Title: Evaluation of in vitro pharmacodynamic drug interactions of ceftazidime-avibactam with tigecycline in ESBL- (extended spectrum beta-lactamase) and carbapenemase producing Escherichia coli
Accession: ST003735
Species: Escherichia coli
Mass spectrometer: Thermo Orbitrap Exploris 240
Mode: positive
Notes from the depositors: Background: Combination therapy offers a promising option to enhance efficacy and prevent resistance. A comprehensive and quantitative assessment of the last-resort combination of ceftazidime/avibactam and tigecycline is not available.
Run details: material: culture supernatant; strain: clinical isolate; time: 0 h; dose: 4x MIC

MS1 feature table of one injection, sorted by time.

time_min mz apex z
13.06 175.1511 7.3e5 -
13.07 188.1755 5.2e6 1
13.10 201.1106 5.6e5 -
13.12 285.0843 1.3e6 -
13.12 401.2140 9.0e5 1
13.12 429.2452 5.4e5 -
13.14 120.0653 2.4e6 -
13.14 416.2248 8.0e5 1
13.14 416.1659 6.3e5 1
13.15 372.2237 6.2e5 1
13.17 74.0599 1.0e6 -
13.17 311.1730 8.0e5 -
13.17 479.7237 6.5e5 2
13.17 569.7593 5.3e5 2
13.17 84.0791 5.0e5 -
13.18 86.0962 4.9e6 -
13.18 118.0861 3.6e6 -
13.18 244.1653 3.5e6 1
13.18 72.0806 3.0e6 -
13.18 150.0581 2.8e6 -
13.18 303.1118 1.8e6 1
13.18 106.0497 8.8e5 -
13.18 256.6448 6.8e5 -
13.20 512.2819 9.6e5 1
13.20 475.2615 5.5e5 -
13.21 131.1289 4.8e6 -
13.23 72.0806 3.1e6 -
13.23 240.1705 7.4e5 -
13.23 258.1942 6.5e5 -
13.24 272.1714 1.3e6 -
13.24 157.1082 1.1e6 -
13.24 147.0877 1.1e6 -
13.24 147.1356 6.8e5 -
13.26 346.2081 2.3e6 1
13.26 213.0980 1.7e6 -
13.26 101.1072 1.5e6 -
13.26 132.0903 8.7e5 -
13.26 397.2555 7.2e5 1
13.26 286.1506 5.9e5 -
13.26 313.2091 5.7e5 -
13.26 477.2702 5.5e5 -
13.27 153.1327 5.1e6 -
13.27 148.1096 4.0e6 1
13.27 85.0840 2.2e6 -
13.27 130.0885 1.2e6 -
13.29 136.1061 1.9e6 -
13.29 130.0892 1.6e6 -
13.29 173.1282 1.1e6 -
13.29 317.1927 8.2e5 -
13.29 228.4163 6.7e5 -
13.29 373.2077 6.1e5 -
13.29 418.2037 5.5e5 -
13.30 147.1095 3.3e6 -
13.30 147.1175 1.9e6 -
13.30 112.0755 5.3e5 -
13.32 439.2181 3.6e6 1
13.32 542.2925 1.4e6 1
13.32 396.2363 9.7e5 2
13.34 225.1265 4.2e6 -
13.34 358.2080 1.6e6 1
13.34 371.2320 9.3e5 -
13.34 569.7771 9.3e5 -
13.35 290.1455 3.9e6 1
13.35 277.1390 2.0e6 1
13.35 467.2242 5.0e5 -
13.37 72.0806 2.8e6 -
13.37 459.2669 7.6e5 -
13.38 333.2128 5.9e6 1
13.38 375.2234 4.4e6 1
13.38 507.2772 3.4e6 2
13.38 695.3275 1.1e6 2
13.40 70.0650 3.6e6 -
13.40 490.2501 3.3e6 1
13.40 103.1228 7.3e5 -
13.40 570.2780 4.9e5 -
13.41 557.3032 2.6e6 1
13.41 331.2083 1.3e6 1
13.43 285.2030 4.0e6 1
13.43 218.1497 2.5e6 1
13.43 388.2186 6.5e5 1
13.43 515.2564 4.9e5 -
13.44 100.0755 8.8e5 -
13.44 106.0497 7.7e5 -
13.46 258.1445 7.4e5 1
13.46 494.3079 6.8e5 -
13.46 143.1052 6.7e5 -
13.46 662.3111 6.7e5 2
13.46 205.1180 5.4e5 -
13.47 249.0450 1.5e6 -
13.47 241.0309 7.9e5 -
13.47 245.0379 6.8e5 -
13.47 278.6508 6.6e5 2
13.50 129.1020 2.1e6 -
13.50 304.1612 1.9e6 1
13.52 304.1742 7.6e5 -
13.54 72.0806 3.1e6 -
13.55 74.0599 9.4e5 -
13.57 213.0980 5.4e6 1
13.57 526.2430 6.3e5 2
13.58 690.3115 1.0e6 2
13.58 501.3752 9.7e5 1
13.58 555.2765 6.2e5 1
13.58 251.1913 5.0e5 2
13.61 290.1455 1.2e6 1
13.61 427.7090 1.1e6 2
13.61 243.1085 1.1e6 1
13.63 72.0806 3.0e6 -
13.63 397.2554 2.6e6 1
13.63 289.1866 7.1e5 1
13.64 360.1986 7.2e5 1
13.64 409.7525 5.6e5 2
13.66 354.1769 1.0e6 1
13.66 247.1532 7.3e5 -
13.68 276.1553 1.9e6 1
13.72 490.2502 1.9e6 1
13.74 72.0806 2.8e6 -
13.75 86.0962 5.0e6 -
13.75 166.0860 4.5e6 -
13.75 301.2230 2.7e6 1
13.75 262.1394 2.6e6 1
13.75 240.1705 8.1e5 1
13.75 481.3160 6.4e5 1
13.77 258.1942 7.5e5 -
13.78 129.1020 3.8e6 -
13.78 588.4068 3.0e6 1
13.78 120.5888 5.0e5 -
13.80 294.7072 2.0e6 2
13.80 439.1948 5.9e5 2
13.81 275.1711 5.8e6 1
13.81 150.0581 2.7e6 -
13.81 526.2976 5.3e5 1
13.83 266.1659 5.4e5 2
13.84 243.1085 1.6e6 1
13.84 74.0599 1.0e6 -
13.84 106.0497 7.5e5 -
13.84 577.7745 7.0e5 2
13.86 425.2614 3.8e6 1
13.86 213.1344 9.8e5 2
13.86 512.2819 6.8e5 1
13.86 374.2143 5.1e5 -
13.88 120.0653 2.2e6 -
13.88 277.1633 8.0e5 1
13.88 425.2138 7.4e5 1
13.88 390.2091 5.7e5 -
13.89 72.0806 2.7e6 -
13.91 200.1391 1.8e6 1
13.91 219.1469 7.7e5 1
13.92 118.0860 3.4e6 -
13.92 120.0653 2.2e6 -
13.92 240.1314 5.7e5 -
13.94 690.3114 2.1e6 2
13.94 360.1985 1.1e6 1
13.94 467.7054 6.2e5 2
13.95 129.1020 1.7e6 -
13.97 231.1337 5.7e5 -
13.97 218.1551 5.5e5 -
13.97 479.2222 5.3e5 2
14.00 201.1231 2.6e6 1
14.04 166.0860 4.6e6 -
14.04 74.0599 9.5e5 -
14.04 577.2816 5.2e5 1
14.07 294.1478 5.1e6 1
14.09 334.1604 7.4e5 1
14.09 230.1496 6.9e5 1
14.11 72.0806 2.8e6 -
14.11 489.2409 6.2e5 -
14.12 290.1455 1.0e6 1
14.12 405.1976 5.2e5 -
14.14 186.0160 5.5e6 1
14.14 86.0962 4.7e6 -
14.14 88.0391 2.7e6 1
14.14 371.0247 8.1e5 -
14.14 405.2089 7.1e5 1
14.14 503.3181 7.0e5 1
14.14 393.1984 6.0e5 2
14.15 118.0861 3.4e6 -
14.15 72.0806 2.7e6 -
14.15 150.0581 2.5e6 -
14.17 256.6448 5.8e5 -
14.20 361.1826 3.3e6 1
14.20 425.2138 2.7e6 1
14.20 275.1711 8.8e5 1
14.20 303.1771 7.0e5 1
14.21 719.3658 1.2e6 2
14.21 333.1401 9.0e5 1
14.23 262.1395 1.7e6 1
14.23 532.2718 6.6e5 1
14.26 287.1234 4.6e6 1
14.26 718.8644 1.7e6 1
14.26 173.1282 1.2e6 1
14.26 222.6555 6.4e5 2
14.26 428.7350 5.2e5 2
14.27 573.2982 1.6e6 1
14.27 186.1235 4.9e5 -
14.29 163.1075 4.3e6 1
14.29 130.0860 3.8e6 -
14.29 84.0806 1.2e6 -
14.29 333.1877 1.1e6 1
14.29 318.2132 1.0e6 1
14.29 128.0704 8.5e5 1
